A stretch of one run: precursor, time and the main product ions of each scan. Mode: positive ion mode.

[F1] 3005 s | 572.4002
-----
127.156|7
146.983|7
174.125|7
202.122|14
221.119|7
226.950|13
248.129|79
249.135|30
266.145|13
288.120|24
348.147|28
371.165|19
400.245|23
460.267|92
461.271|26
462.275|7
465.249|6
512.375|30
513.380|12
569.490|7
569.499|9
572.392|100
-----

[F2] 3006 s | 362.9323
-----
100.914|4
125.117|4
129.031|4
138.090|4
158.965|100
225.108|4
226.952|64
251.124|4
261.180|4
275.174|5
293.182|7
301.184|6
301.213|4
303.221|5
305.169|5
305.233|4
359.254|7
360.262|9
361.075|4
361.162|5
361.244|15
361.273|22
-----

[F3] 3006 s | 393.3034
-----
125.017|46
137.059|45
149.032|96
153.051|48
165.063|56
179.102|46
191.070|38
193.087|40
219.105|38
220.107|47
251.162|48
278.147|44
305.193|40
307.154|47
325.172|49
373.210|41
374.244|44
389.259|55
390.249|100
391.203|44
391.227|38
391.282|78
-----

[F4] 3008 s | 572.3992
-----
121.061|9
123.094|10
158.962|20
193.123|10
202.130|19
226.951|22
242.922|10
248.127|60
249.137|28
266.137|10
267.143|9
288.118|13
348.142|14
349.142|9
371.154|23
372.155|8
400.252|41
460.265|60
461.268|25
465.243|8
512.364|31
572.391|100
-----

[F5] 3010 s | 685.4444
-----
119.068|10
148.994|9
158.963|26
184.075|17
226.952|22
298.922|9
313.196|10
347.286|10
348.380|9
362.918|14
362.947|10
407.340|10
408.252|10
477.321|15
552.298|9
579.394|10
617.514|30
618.516|13
683.414|9
683.529|10
683.628|16
685.435|100
-----

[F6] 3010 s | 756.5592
-----
146.982|63
158.964|8
184.075|100
185.079|6
226.953|17
239.233|6
441.235|10
551.503|14
552.504|10
573.487|18
574.489|8
647.448|5
697.482|6
756.548|5
-----

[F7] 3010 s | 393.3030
-----
170.962|24
178.990|31
181.040|24
221.128|22
226.963|30
237.139|29
257.108|22
271.144|27
271.187|29
281.164|28
289.123|23
293.159|24
299.331|24
331.187|24
373.109|23
376.207|27
389.252|100
390.248|40
391.100|33
391.242|23
391.304|26
393.304|48
-----

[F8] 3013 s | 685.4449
-----
140.071|14
146.984|14
158.965|44
177.089|15
184.074|25
226.956|100
227.958|18
228.967|14
243.121|16
321.176|14
362.928|20
397.228|15
401.254|14
415.283|18
447.375|14
465.215|17
465.224|19
477.247|14
533.237|15
577.376|24
617.511|37
618.514|17
-----

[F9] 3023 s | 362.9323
-----
90.920|11
134.098|11
153.053|10
158.965|100
176.149|9
179.106|8
189.093|12
208.789|7
219.096|9
226.949|21
226.980|11
231.033|8
231.093|10
260.143|9
260.201|7
289.094|12
301.137|8
307.105|8
315.225|8
359.215|11
361.228|25
361.274|8
-----

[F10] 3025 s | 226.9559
-----
128.047|50
144.867|37
156.073|58
174.114|100
184.081|37
198.103|38
209.188|7
211.116|46
224.130|30
-----

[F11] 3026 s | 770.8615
-----
158.963|12
184.076|6
226.952|100
329.242|7
362.924|12
-----

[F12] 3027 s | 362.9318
-----
46.043|10
89.044|9
158.964|100
162.046|9
177.054|14
179.111|11
181.088|12
188.901|9
198.122|9
226.955|22
235.105|13
256.129|10
259.135|10
261.149|11
264.156|11
275.153|19
307.117|12
307.201|12
309.113|9
319.182|12
361.212|16
361.240|11
-----

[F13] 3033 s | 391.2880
-----
127.115|31
138.099|31
160.972|28
163.073|30
164.082|35
167.029|45
180.065|30
251.737|29
269.884|30
274.951|38
277.136|36
277.185|31
279.159|87
291.167|28
295.090|32
321.156|32
323.169|32
325.138|34
326.208|28
331.273|28
335.233|30
389.249|100
-----

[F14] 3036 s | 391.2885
-----
123.041|14
133.027|14
149.021|15
149.052|13
158.961|16
160.970|13
226.947|15
237.145|18
261.144|15
277.140|13
279.157|59
280.158|29
289.181|14
305.142|13
314.191|19
334.274|13
341.197|15
345.236|13
362.104|13
388.231|13
389.252|100
391.285|37
-----

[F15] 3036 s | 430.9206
-----
137.061|5
158.965|100
160.973|4
226.952|33
279.155|5
391.282|16
-----

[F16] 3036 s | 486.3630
-----
158.962|8
244.092|5
262.104|26
263.112|5
303.135|5
374.232|100
375.234|23
376.241|7
483.381|5
-----

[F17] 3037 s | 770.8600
-----
158.966|18
184.075|4
226.953|100
227.953|5
294.944|5
329.242|10
362.926|12
430.914|5
-----

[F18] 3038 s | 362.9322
-----
52.052|9
139.057|15
150.977|13
158.873|12
158.966|100
159.006|11
159.089|11
165.050|15
193.079|16
216.081|13
221.117|11
223.064|15
226.954|71
233.108|11
240.164|14
248.955|16
302.139|8
307.143|10
317.173|12
319.163|12
361.203|16
361.228|24
-----

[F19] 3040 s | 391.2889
-----
142.941|21
158.969|22
164.918|19
167.034|18
191.067|21
209.092|19
218.088|22
220.142|19
237.075|19
250.155|18
259.093|19
273.015|22
278.244|19
279.159|69
301.165|20
317.237|22
321.116|19
321.248|22
331.201|25
387.236|21
389.252|100
391.283|80
-----

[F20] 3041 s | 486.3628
-----
129.983|5
158.964|13
164.948|6
177.093|5
185.074|5
216.937|10
226.959|11
230.932|9
262.108|36
263.115|7
264.113|5
275.062|6
282.285|6
298.921|5
374.232|100
375.238|27
376.237|7
377.217|5
379.215|5
391.276|5
415.315|7
486.358|96
-----

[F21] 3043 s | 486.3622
-----
158.966|14
162.942|6
208.976|4
226.953|7
244.094|6
262.106|18
277.196|4
349.170|5
374.231|100
374.292|7
375.234|16
376.236|10
482.806|5
486.357|70
-----

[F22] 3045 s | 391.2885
-----
132.079|14
151.047|13
159.021|14
167.028|14
190.987|13
191.064|16
197.086|17
207.017|15
213.109|19
233.080|13
237.144|15
255.046|14
255.163|15
279.163|67
320.161|14
335.187|24
341.199|18
345.243|13
369.175|13
371.237|14
388.236|16
389.251|100
-----

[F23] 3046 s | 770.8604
-----
158.964|18
184.075|6
226.953|100
227.957|6
294.940|5
362.927|11
-----

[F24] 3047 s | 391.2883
-----
122.097|24
149.016|22
167.032|27
183.082|20
184.084|26
195.081|27
223.084|20
242.923|20
247.216|21
277.113|20
279.162|60
280.186|19
281.170|24
287.142|22
331.215|24
335.220|24
341.191|20
387.237|25
388.248|21
388.289|24
389.179|27
389.250|100
-----

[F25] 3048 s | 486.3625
-----
149.047|9
158.966|11
162.943|8
195.067|8
230.926|14
262.103|26
269.882|7
303.366|7
319.197|7
349.197|7
355.251|6
374.231|76
375.238|27
375.288|9
376.243|11
415.357|7
450.728|6
482.377|7
482.818|8
483.211|7
483.330|7
486.355|100
-----

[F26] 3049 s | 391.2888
-----
142.932|15
153.094|13
158.998|16
174.936|13
189.084|11
207.094|12
208.162|13
215.128|12
235.129|11
249.053|11
256.769|12
279.153|74
285.160|11
319.317|14
321.142|12
328.262|15
329.154|11
335.182|12
353.938|12
382.787|11
389.251|100
389.334|14
-----

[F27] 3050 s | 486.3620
-----
121.013|7
158.961|19
158.985|6
159.962|6
162.941|7
167.073|7
177.097|7
224.014|6
226.949|8
262.109|25
263.100|8
339.166|7
342.083|9
348.249|7
374.229|88
374.292|7
375.233|10
375.290|11
417.373|7
429.342|7
447.978|7
486.355|100
-----

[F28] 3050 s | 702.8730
-----
158.964|24
184.073|15
226.952|100
362.926|6
-----

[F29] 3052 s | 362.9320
-----
49.005|10
63.991|7
137.063|7
156.989|6
158.964|100
159.970|9
160.985|8
172.113|9
183.144|8
204.191|8
208.108|7
226.949|29
245.159|7
247.159|8
270.044|6
281.055|10
292.952|6
308.160|8
344.179|9
359.165|6
361.206|7
361.244|6
-----

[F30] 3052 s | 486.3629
-----
123.045|7
150.981|7
158.962|16
162.944|9
167.073|6
226.263|6
226.953|16
226.973|8
262.103|39
264.273|6
315.096|7
318.181|7
344.784|8
374.230|100
375.104|6
375.227|23
397.249|8
416.244|6
417.375|9
419.260|7
445.310|7
483.237|9
-----

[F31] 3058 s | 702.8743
-----
158.965|20
184.074|77
185.078|6
226.953|100
227.956|7
362.924|6
-----

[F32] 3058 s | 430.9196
-----
123.092|6
130.160|6
158.966|100
158.994|10
159.966|5
167.854|6
226.953|50
227.958|5
247.088|6
248.722|6
251.130|6
279.159|8
298.909|6
311.300|21
312.300|10
317.144|5
319.248|6
343.266|6
359.113|6
383.223|5
391.284|8
395.300|6
-----

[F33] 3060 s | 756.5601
-----
146.983|42
164.008|4
184.074|100
185.078|7
226.953|17
391.284|22
392.283|5
441.238|4
551.506|8
573.491|15
574.493|5
-----

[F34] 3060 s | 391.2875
-----
129.048|27
141.085|24
149.027|26
151.149|21
165.083|26
180.982|29
184.892|21
189.088|22
211.077|20
223.114|19
224.101|21
253.160|20
267.106|19
279.164|35
287.156|19
327.180|20
329.247|22
331.202|19
387.088|28
388.383|19
389.248|100
389.353|20
-----

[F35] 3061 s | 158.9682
-----
45.065|5
117.061|40
132.077|42
133.077|35
135.101|34
141.078|49
145.082|100
146.093|37
146.938|33
149.808|17
-----

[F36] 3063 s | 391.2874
-----
128.040|16
134.093|18
147.085|16
149.023|15
184.077|32
185.005|15
191.031|13
193.079|15
196.107|15
235.091|17
253.135|16
268.134|14
277.146|22
279.149|31
280.166|15
331.220|13
332.150|15
365.227|14
370.211|14
371.141|17
389.253|100
389.298|22
-----

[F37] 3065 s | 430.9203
-----
67.051|6
145.891|6
147.138|7
158.965|100
159.967|10
160.972|6
164.078|6
178.991|6
205.124|7
209.179|6
226.949|40
227.965|6
231.162|6
251.120|7
265.101|6
283.112|6
311.298|10
323.148|6
373.235|6
428.187|8
429.172|6
429.300|10
-----

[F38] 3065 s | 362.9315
-----
49.932|18
94.017|18
116.088|18
123.048|21
133.024|20
137.091|18
153.065|18
157.116|20
158.963|100
177.094|22
184.068|18
210.170|21
215.078|18
222.125|18
233.110|19
238.139|19
245.150|18
249.113|19
260.158|18
266.190|19
298.303|20
331.172|18
-----

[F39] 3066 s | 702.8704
-----
158.965|11
184.074|100
185.076|6
226.952|62
337.275|6
362.922|5
-----

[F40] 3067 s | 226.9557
-----
121.104|42
125.097|47
137.094|100
138.101|34
153.043|44
153.104|31
155.061|39
158.971|36
159.978|39
167.056|35
169.960|28
174.989|48
177.007|47
177.039|50
177.124|42
182.091|60
185.068|34
189.000|36
197.105|43
209.044|46
209.101|36
211.120|36
-----

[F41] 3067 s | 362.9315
-----
122.095|20
123.114|18
158.965|100
161.144|18
163.081|18
163.114|19
163.152|23
164.907|25
183.182|24
184.071|19
223.978|18
226.954|37
268.313|23
273.112|21
303.174|23
303.210|21
306.132|20
309.975|19
344.204|19
345.195|19
361.335|20
361.364|19
-----

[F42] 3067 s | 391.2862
-----
139.094|12
147.085|13
149.028|11
150.030|11
174.146|12
174.952|12
178.983|10
189.011|10
191.065|11
205.085|10
216.136|10
235.130|11
253.150|12
259.098|12
273.161|12
283.123|12
315.181|11
321.132|14
329.074|12
341.676|11
387.169|13
389.250|100
-----

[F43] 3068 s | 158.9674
-----
45.042|5
90.936|32
104.950|15
118.066|50
119.060|43
131.059|55
132.081|17
134.098|48
144.088|42
145.069|47
145.088|49
146.083|100
-----

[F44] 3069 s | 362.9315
-----
119.144|15
123.096|14
137.057|13
158.965|100
159.970|12
163.073|13
169.918|17
184.074|23
203.998|12
216.057|13
216.964|16
221.122|12
225.123|13
248.148|13
283.113|15
287.182|13
305.138|14
342.206|13
344.250|12
344.346|15
359.220|13
361.231|22
-----

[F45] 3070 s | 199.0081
-----
49.938|5
84.019|5
118.085|5
130.968|28
132.963|14
137.099|5
146.093|6
148.916|6
148.978|64
150.037|7
150.975|33
154.068|6
156.061|5
156.864|8
158.082|5
158.974|100
159.975|7
160.973|52
170.113|7
173.106|6
194.088|6
199.011|6
-----

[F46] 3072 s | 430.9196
-----
97.958|13
135.117|14
139.115|11
147.117|14
156.098|11
157.009|12
158.966|100
159.966|12
161.094|11
180.073|14
183.131|14
191.179|12
197.136|12
201.030|13
209.082|15
223.128|13
226.958|64
312.315|16
325.079|13
363.209|11
415.228|11
422.206|13
-----

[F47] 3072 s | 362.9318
-----
133.102|6
145.050|6
158.964|100
159.993|5
181.129|5
184.073|5
203.055|6
226.952|53
227.964|5
257.245|5
264.180|5
267.161|6
289.225|5
299.156|6
359.143|6
359.207|11
359.262|7
360.212|6
361.165|8
361.194|7
361.227|16
361.274|8
-----

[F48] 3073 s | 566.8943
-----
51.030|5
142.952|7
158.965|76
162.942|5
176.994|6
177.998|5
205.116|5
226.951|100
227.060|5
227.955|6
228.958|5
298.924|5
447.273|5
463.214|14
464.220|8
481.232|19
482.239|10
483.247|5
562.372|6
563.385|11
564.376|9
565.338|9
-----

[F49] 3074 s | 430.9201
-----
95.092|14
133.057|14
158.964|100
162.950|20
171.115|13
176.146|13
226.953|31
233.226|16
249.108|14
274.004|13
277.103|13
277.159|17
309.139|13
321.203|13
333.244|14
351.213|15
375.194|14
375.234|14
385.177|13
391.289|16
427.291|16
429.304|23
-----

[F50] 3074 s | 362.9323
-----
111.073|25
158.963|100
161.144|28
178.988|36
180.990|26
183.088|29
184.077|31
208.088|24
215.141|24
226.951|25
229.066|31
229.174|26
238.214|24
249.105|27
264.271|28
289.066|25
289.120|29
308.060|26
315.174|25
323.131|27
346.297|24
361.208|35
-----

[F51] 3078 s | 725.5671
-----
137.126|19
146.983|28
158.964|25
164.009|30
171.128|14
184.073|25
226.953|24
254.037|14
279.269|20
288.918|14
324.890|17
337.279|37
339.288|21
362.307|13
444.909|13
520.861|16
540.473|23
542.490|100
543.499|25
590.235|19
666.487|36
667.484|22
-----

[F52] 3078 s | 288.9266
-----
114.954|65
118.921|85
130.964|44
136.104|45
136.933|100
136.949|46
139.068|44
140.913|54
174.952|51
174.984|56
180.009|48
183.074|57
186.013|55
187.883|46
189.884|53
197.080|59
216.948|55
233.013|48
233.864|45
247.915|47
249.142|45
274.156|47
-----

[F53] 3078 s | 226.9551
-----
45.066|40
125.994|45
128.989|39
130.071|44
135.064|51
143.960|93
143.995|100
145.956|68
145.997|77
148.109|41
160.096|51
161.101|42
162.011|44
172.985|42
174.133|41
176.126|41
178.016|43
183.011|52
203.141|41
212.143|47
221.131|60
224.088|48
-----

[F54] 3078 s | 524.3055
-----
121.132|5
155.011|21
163.016|6
173.021|34
193.017|5
205.194|5
228.982|6
247.243|12
248.247|6
252.045|6
260.047|9
265.255|20
282.913|7
292.903|7
306.276|13
339.290|100
340.298|27
341.299|9
342.310|8
352.285|22
365.896|6
462.407|6
-----

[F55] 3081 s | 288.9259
-----
144.002|81
154.945|49
164.045|48
168.000|52
171.152|100
176.059|48
192.953|61
213.089|58
214.916|58
217.955|63
219.036|67
220.934|94
221.036|55
231.226|50
233.080|50
235.204|54
239.906|66
244.093|74
245.122|50
247.907|71
249.901|71
264.893|68
-----

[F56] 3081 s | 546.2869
-----
120.967|23
135.117|25
195.004|22
207.996|91
214.920|40
220.947|26
228.982|18
282.039|28
282.906|23
300.957|16
339.289|94
340.292|27
341.300|18
377.391|17
406.866|27
441.246|30
459.249|100
460.257|39
461.245|22
475.221|27
543.426|28
544.435|18
-----

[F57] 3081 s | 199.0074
-----
89.898|14
119.925|14
130.964|32
132.964|21
147.017|16
148.978|81
149.979|13
150.974|49
153.060|17
154.065|14
155.074|14
158.921|13
158.973|100
160.974|49
171.081|14
172.112|14
173.103|14
178.994|13
181.086|15
181.120|17
191.936|19
195.097|14
-----

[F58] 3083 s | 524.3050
-----
121.103|7
123.117|6
135.116|9
148.124|5
149.135|7
155.012|17
165.168|7
173.022|26
173.044|7
214.917|7
247.241|11
255.125|6
265.253|7
321.218|6
339.290|100
340.215|6
340.294|20
341.306|6
344.869|7
352.288|9
353.288|9
354.285|5
-----

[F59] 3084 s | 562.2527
-----
124.998|10
136.928|10
184.077|9
192.956|25
210.969|12
214.925|9
220.935|13
288.919|9
319.190|10
321.209|15
322.213|9
338.197|12
339.216|9
457.202|44
458.205|18
459.225|9
473.194|10
475.212|100
476.223|29
477.220|21
478.257|9
478.317|9
-----

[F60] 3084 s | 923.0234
-----
124.042|33
135.976|33
193.048|34
213.908|34
216.958|36
220.942|61
226.953|54
249.013|34
252.979|34
288.927|43
304.902|34
319.933|40
368.923|35
476.213|37
480.817|44
493.056|34
543.496|46
666.484|39
677.972|100
678.978|37
789.997|78
921.447|34
-----

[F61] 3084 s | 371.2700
-----
127.036|18
142.022|15
162.949|45
168.029|15
170.017|14
180.952|15
186.922|22
200.819|14
210.992|14
214.916|100
220.936|16
230.205|13
232.926|49
234.954|19
240.032|17
244.886|15
258.126|17
265.270|19
272.928|13
295.130|15
319.196|17
368.416|14
-----

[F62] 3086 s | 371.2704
-----
162.944|35
174.952|22
179.064|23
197.047|21
214.919|100
215.917|28
222.026|26
226.010|21
226.906|24
232.932|44
250.937|56
251.892|21
264.267|31
279.892|22
282.170|23
289.884|21
336.882|29
341.731|22
343.269|24
362.259|29
362.807|22
368.423|24
-----

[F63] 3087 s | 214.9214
-----
123.077|10
125.989|28
134.993|10
140.918|100
150.998|11
156.066|10
158.928|86
159.944|10
160.970|12
166.946|10
170.013|29
170.102|10
170.927|19
170.950|16
172.987|13
174.991|12
176.936|15
184.111|10
185.133|28
186.924|54
212.923|15
214.920|68
-----

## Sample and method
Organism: Homo sapiens
Instrument: maXis
Preparation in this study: Sputum collected in liquid nitrogen dewar; extracted with ethyl acetate and methanol; 1 hour HPLC run on maXis QTOF.
Clinical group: cystic fibrosis
Material: sputum
Method: maXis, HPLC 1 hour
Project: HPLC CF Sputa Ex v St May 2014 maxis
